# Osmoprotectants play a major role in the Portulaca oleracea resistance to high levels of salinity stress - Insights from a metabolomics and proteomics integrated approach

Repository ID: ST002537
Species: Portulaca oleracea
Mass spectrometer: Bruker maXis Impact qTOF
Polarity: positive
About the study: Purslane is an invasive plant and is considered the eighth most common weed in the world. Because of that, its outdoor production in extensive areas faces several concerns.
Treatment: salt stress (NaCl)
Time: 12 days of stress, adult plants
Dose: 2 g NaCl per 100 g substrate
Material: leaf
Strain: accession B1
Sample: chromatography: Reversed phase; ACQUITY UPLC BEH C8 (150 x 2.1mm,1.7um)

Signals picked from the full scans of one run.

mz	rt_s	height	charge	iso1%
751.536	638	1.1e3	2	65
681.495	638	1.0e3	-	-
341.306	638	9.1e2	-	-
923.012	639	1.3e3	-	-
550.629	639	1.1e3	-	-
874.969	639	9.7e2	-	-
797.912	640	9.0e2	-	-
700.510	640	8.5e2	-	-
723.018	641	8.6e2	-	-
984.708	641	8.5e2	-	-
720.526	641	8.9e2	-	-
904.833	642	1.5e3	-	-
453.784	642	8.8e2	-	-
661.814	642	8.8e2	-	-
868.123	642	1.0e3	-	-
354.284	642	8.2e2	-	-
456.477	643	1.4e3	-	-
954.684	643	1.2e3	-	-
809.578	643	9.2e2	-	-
424.896	643	1.2e3	-	-
388.254	643	1.0e3	-	-
492.837	643	9.2e2	-	-
777.898	644	9.0e2	-	-
1013.226	645	9.8e2	-	-
758.885	645	9.5e2	-	-
955.183	646	1.1e3	-	-
410.386	646	1.0e3	-	-
867.620	646	9.6e2	-	-
780.558	646	8.7e2	-	-
836.274	646	1.1e3	-	-
300.896	646	9.8e2	-	-
925.663	646	9.4e2	-	-
473.829	647	9.7e2	-	-
984.206	647	8.8e2	-	-
297.242	648	9.6e2	-	-
926.164	648	8.7e2	-	-
430.914	649	8.4e2	-	-
397.271	649	8.2e2	-	-
378.900	649	9.6e2	-	-
700.510	649	9.0e2	-	-
1521.971	650	9.9e2	-	-
297.878	650	8.0e2	-	-
471.868	651	1.9e3	-	-
523.864	651	1.5e3	-	-
495.832	651	1.1e3	-	-
739.538	651	8.2e2	-	-
1222.987	651	8.1e2	-	-
896.641	651	1.1e3	-	-
438.379	651	9.2e2	-	-
758.553	652	8.8e2	-	-
313.275	652	9.9e2	-	-
371.228	652	9.2e2	-	-
664.463	653	8.5e2	-	-
854.635	655	1.3e3	-	-
694.640	655	9.3e2	-	-
739.203	655	9.1e2	-	-
777.896	656	8.4e2	-	-
832.702	656	1.5e3	-	-
797.579	656	1.2e3	-	-
758.551	656	8.2e2	3	177
837.659	657	2.1e3	-	-
855.627	658	1.2e3	-	-
642.468	658	9.7e2	-	-
853.632	658	1.7e3	-	-
711.607	658	8.7e2	-	-
306.894	658	8.3e2	-	-
838.662	659	1.4e3	1	51
410.386	659	1.0e3	-	-
430.913	659	1.0e3	-	-
506.854	659	8.7e2	-	-
367.114	659	8.6e2	-	-
836.272	660	1.1e3	-	-
700.842	660	9.6e2	-	-
874.968	660	9.4e2	-	-
549.409	660	8.6e2	-	-
526.431	661	8.5e2	-	-
297.242	661	9.3e2	-	-
836.609	661	8.4e2	-	-
664.466	661	8.2e2	-	-
587.359	662	1.3e3	-	-
388.255	662	1.0e3	-	-
835.940	662	8.4e2	-	-
1012.726	662	9.0e2	-	-
758.553	662	8.5e2	-	-
868.123	662	8.1e2	-	-
495.833	663	8.1e2	-	-
896.642	664	9.0e2	-	-
438.380	665	8.2e2	-	-
453.785	665	1.3e3	-	-
513.844	665	1.1e3	-	-
784.661	665	8.6e2	-	-
875.305	665	8.3e2	-	-
336.968	666	1.3e3	-	-
523.865	666	9.4e2	-	-
926.163	666	9.0e2	-	-
739.539	666	8.8e2	-	-
549.407	667	8.6e2	-	-
344.228	667	1.1e3	-	-
902.750	667	8.2e2	-	-
983.703	668	9.9e2	2	64
431.241	668	9.8e2	-	-
805.590	668	1.1e3	-	-
739.873	668	8.3e2	-	-
324.153	669	1.2e3	-	-
901.746	670	1.9e3	-	-
758.222	670	8.7e2	-	-
836.274	670	8.6e2	-	-
752.039	671	9.2e2	-	-
661.814	671	8.3e2	-	-
430.914	672	1.0e3	-	-
410.386	672	8.7e2	-	-
797.914	673	1.0e3	-	-
719.855	673	9.3e2	-	-
431.242	673	8.9e2	-	-
486.307	673	1.7e3	-	-
664.466	673	1.1e3	-	-
729.585	674	8.3e2	-	-
393.296	675	1.4e3	-	-
954.683	675	9.4e2	-	-
509.849	675	9.1e2	-	-
367.114	675	8.8e2	-	-
839.102	675	8.7e2	-	-
1521.970	677	9.9e2	-	-
353.267	678	8.9e2	-	-
550.630	678	8.4e2	-	-
955.187	678	8.4e2	-	-
397.272	678	1.0e3	-	-
739.203	678	9.8e2	-	-
700.843	679	9.5e2	-	-
739.872	679	9.4e2	-	-
300.895	680	1.4e3	-	-
406.329	680	1.2e3	-	-
867.621	680	9.3e2	-	-
378.901	680	8.9e2	-	-
913.665	680	8.0e2	-	-
896.641	681	9.5e2	-	-
299.259	681	9.0e2	-	-
777.898	681	1.1e3	3	92
722.516	681	8.0e2	-	-
780.558	682	1.1e3	-	-
797.581	682	1.0e3	-	-
984.206	682	8.9e2	-	-
681.494	683	1.0e3	-	-
433.333	683	9.5e2	-	-
395.369	683	8.5e2	-	-
398.387	684	8.7e2	-	-
473.829	684	8.6e2	-	-
727.580	684	2.2e3	-	-
344.228	684	9.1e2	-	-
662.149	686	1.8e3	-	-
430.912	686	1.3e3	-	-
739.871	686	1.0e3	-	-
489.807	687	1.5e3	-	-
372.320	687	1.4e3	-	-
549.407	688	9.6e2	-	-
894.317	688	9.5e2	-	-
388.254	688	8.8e2	-	-
810.079	688	8.0e2	-	-
545.470	688	1.1e3	-	-
758.222	688	9.2e2	3	93
952.360	688	9.0e2	-	-
707.653	688	8.8e2	-	-
778.232	688	8.0e2	-	-
345.133	689	1.4e3	-	-
461.364	689	9.9e2	-	-
954.685	689	1.1e3	2	95
728.583	690	1.5e3	-	-
816.927	690	1.2e3	-	-
1013.226	690	1.1e3	-	-
739.537	690	1.0e3	-	-
297.241	690	8.4e2	-	-
300.930	690	8.0e2	-	-
777.897	690	9.5e2	-	-
433.332	690	8.5e2	-	-
353.266	691	1.1e3	-	-
925.663	691	1.0e3	-	-
468.389	691	8.9e2	-	-
1071.269	691	8.1e2	-	-
838.599	691	8.3e2	2	120
397.272	692	8.6e2	-	-
368.425	692	8.1e2	-	-
470.333	692	1.3e3	-	-
529.496	694	9.8e2	-	-
781.633	694	1.1e3	-	-
300.895	694	9.7e2	-	-
297.879	695	1.1e3	-	-
438.380	695	8.8e2	-	-
855.622	696	1.0e3	-	-
509.850	696	8.6e2	-	-
1031.783	696	1.2e3	-	-
787.582	696	9.0e2	-	-
780.629	697	1.7e3	-	-
983.704	697	1.0e3	-	-
693.494	697	8.6e2	-	-
306.894	697	9.1e2	-	-
739.540	698	9.6e2	-	-
868.122	698	8.9e2	-	-
424.896	699	1.1e3	-	-
797.580	699	9.0e2	3	95
486.306	699	8.4e2	-	-
700.844	700	9.8e2	-	-
707.653	701	1.1e3	-	-
913.663	701	8.6e2	-	-
1011.857	701	1.1e3	-	-
925.659	701	9.9e2	-	-
457.260	702	1.9e3	-	-
739.204	702	9.2e2	-	-
1016.813	702	9.2e2	-	-
461.362	702	1.1e3	-	-
308.194	702	1.0e3	-	-
712.609	702	9.0e2	-	-
729.583	703	1.0e3	-	-
1032.786	703	9.2e2	-	-
509.849	703	8.7e2	-	-
1010.854	704	1.4e3	-	-
486.307	705	1.0e3	-	-
430.912	705	9.6e2	-	-
797.580	705	9.1e2	-	-
1015.809	705	8.9e2	-	-
1012.861	705	8.6e2	-	-
344.229	705	1.2e3	-	-
393.446	705	1.2e3	-	-
664.466	705	9.3e2	-	-
706.650	706	1.7e3	-	-
711.605	706	1.6e3	-	-
897.143	706	8.8e2	-	-
654.656	706	1.0e3	-	-
715.570	706	8.6e2	-	-
306.894	706	8.5e2	-	-
954.685	706	8.4e2	2	105
471.497	707	1.1e3	-	-
751.538	707	9.6e2	-	-
743.598	707	9.6e2	-	-
1042.247	707	9.1e2	-	-
781.060	707	8.8e2	-	-
867.621	707	8.3e2	-	-
371.228	707	8.1e2	-	-
327.079	707	9.4e2	-	-
475.449	708	1.9e3	-	-
453.467	708	1.5e3	-	-
675.585	708	1.1e3	-	-
354.283	708	8.8e2	-	-
896.642	709	9.6e2	-	-
698.594	709	9.4e2	-	-
836.273	709	8.8e2	3	103
809.578	709	8.4e2	-	-
471.796	709	1.7e3	-	-
489.806	709	9.6e2	-	-
700.844	709	9.3e2	-	-
491.423	709	8.8e2	-	-
473.828	710	9.3e2	-	-
379.014	710	8.1e2	-	-
955.186	711	9.0e2	-	-
424.897	711	1.1e3	-	-
752.039	712	8.2e2	-	-
875.302	712	1.3e3	-	-
345.138	713	8.8e2	-	-
984.204	714	1.0e3	-	-
897.141	714	9.7e2	-	-
354.285	715	8.4e2	-	-
992.845	715	9.7e2	-	-
876.749	717	9.6e2	-	-
523.864	718	1.0e3	-	-
513.843	718	1.6e3	-	-
885.552	718	9.8e2	-	-
872.909	719	2.1e3	-	-
911.533	719	2.0e3	1	43
875.307	719	1.2e3	-	-
300.895	719	1.1e3	-	-
869.634	720	9.2e2	-	-
594.278	720	8.7e2	-	-
870.729	720	1.1e3	-	-
397.270	720	9.3e2	-	-
871.307	721	2.0e3	-	-
871.245	721	1.9e3	-	-
961.543	721	8.8e2	-	-
904.566	721	8.2e2	-	-
916.566	721	1.3e3	-	-
810.079	721	8.7e2	-	-
872.901	722	1.9e3	-	-
876.077	722	1.2e3	3	110
797.579	722	8.6e2	3	89
873.155	722	1.6e3	-	-
871.068	722	1.1e3	-	-
915.563	723	1.5e3	-	-
836.275	723	9.7e2	-	-
870.947	723	8.8e2	-	-
954.684	723	8.2e2	-	-
593.275	723	2.0e3	-	-
875.699	723	1.8e3	-	-
869.560	723	9.5e2	-	-
871.105	725	1.4e3	-	-
876.673	725	1.1e3	-	-
778.233	725	8.9e2	-	-
874.277	725	1.2e3	-	-
887.564	725	1.0e3	-	-
751.536	726	8.1e2	-	-
886.556	726	8.0e2	-	-
875.942	726	9.3e2	-	-
661.814	726	8.9e2	-	-
453.785	727	1.5e3	-	-
513.841	727	1.1e3	-	-
468.390	727	8.3e2	-	-
379.013	727	8.2e2	-	-
872.433	727	2.0e3	-	-
838.598	727	8.3e2	-	-
486.307	728	1.0e3	-	-
867.618	728	8.8e2	-	-
531.853	728	8.1e2	-	-
873.883	728	9.6e2	-	-
897.141	728	8.0e2	-	-
1521.976	729	8.4e2	-	-
750.627	730	1.1e3	-	-
424.897	730	1.2e3	-	-
809.578	730	8.9e2	-	-
872.855	731	1.2e3	-	-
438.379	731	8.7e2	-	-
378.900	731	1.1e3	-	-
626.588	731	9.0e2	-	-
327.008	732	1.5e3	-	-
766.649	732	1.3e3	-	-
647.517	732	9.5e2	-	-
749.622	733	1.7e3	-	-
523.865	733	8.5e2	-	-
297.242	733	9.8e2	-	-
739.205	733	8.4e2	3	84
867.618	734	8.8e2	-	-
758.222	734	8.6e2	-	-
345.134	735	1.3e3	-	-
758.884	735	8.8e2	-	-
505.852	735	1.1e3	-	-
339.345	736	1.0e3	-	-
430.912	736	9.7e2	-	-
1013.773	736	8.5e2	-	-
855.620	738	9.2e2	-	-
306.895	738	9.2e2	-	-
378.901	738	9.2e2	-	-
758.884	738	8.8e2	-	-
782.645	739	2.0e3	1	73
778.231	739	1.2e3	-	-
410.386	739	9.3e2	-	-
874.968	739	9.0e2	-	-
984.207	739	8.3e2	-	-
626.587	739	1.2e3	-	-
926.165	739	9.9e2	-	-
722.514	739	8.1e2	-	-
714.569	739	8.0e2	-	-
816.592	740	9.7e2	-	-
758.551	740	8.4e2	-	-
728.584	741	1.0e3	-	-
797.580	741	8.4e2	-	-
482.406	741	9.2e2	-	-
461.364	743	1.1e3	-	-
850.617	743	1.4e3	-	-
354.285	744	9.2e2	-	-
664.466	744	8.6e2	-	-
420.319	744	8.0e2	-	-
896.642	747	8.2e2	2	119
810.079	747	8.2e2	-	-
817.262	747	1.0e3	-	-
867.624	747	9.8e2	-	-
692.637	748	8.0e2	-	-
339.346	749	1.3e3	-	-
912.661	749	1.1e3	-	-
549.408	749	8.2e2	-	-
868.122	750	9.1e2	-	-
739.539	750	8.9e2	-	-
881.666	751	9.2e2	-	-
482.405	751	8.7e2	-	-
896.642	751	8.2e2	-	-
507.516	751	8.0e2	-	-
749.624	751	8.7e2	-	-
911.655	752	1.3e3	-	-
886.614	752	1.2e3	-	-
306.895	752	1.0e3	-	-
838.599	752	9.6e2	2	118
300.930	752	9.2e2	-	-
890.723	753	1.8e3	1	66
700.843	753	8.4e2	-	-
851.620	753	1.1e3	-	-
887.618	753	9.2e2	-	-
378.902	753	8.2e2	-	-
816.925	753	8.0e2	-	-
765.619	754	8.8e2	-	-
954.685	754	8.6e2	1	85
533.528	754	8.2e2	-	-
1042.247	755	9.1e2	-	-
505.854	755	1.1e3	-	-
367.113	755	9.4e2	-	-
697.590	755	8.4e2	-	-
984.209	755	8.4e2	-	-
781.060	755	8.3e2	-	-
583.464	756	1.1e3	-	-
913.663	756	1.1e3	-	-
681.161	757	1.0e3	-	-
797.582	757	9.4e2	-	-
777.898	757	1.0e3	-	-
473.829	757	9.2e2	-	-
1013.227	757	9.1e2	-	-
751.536	757	8.3e2	-	-
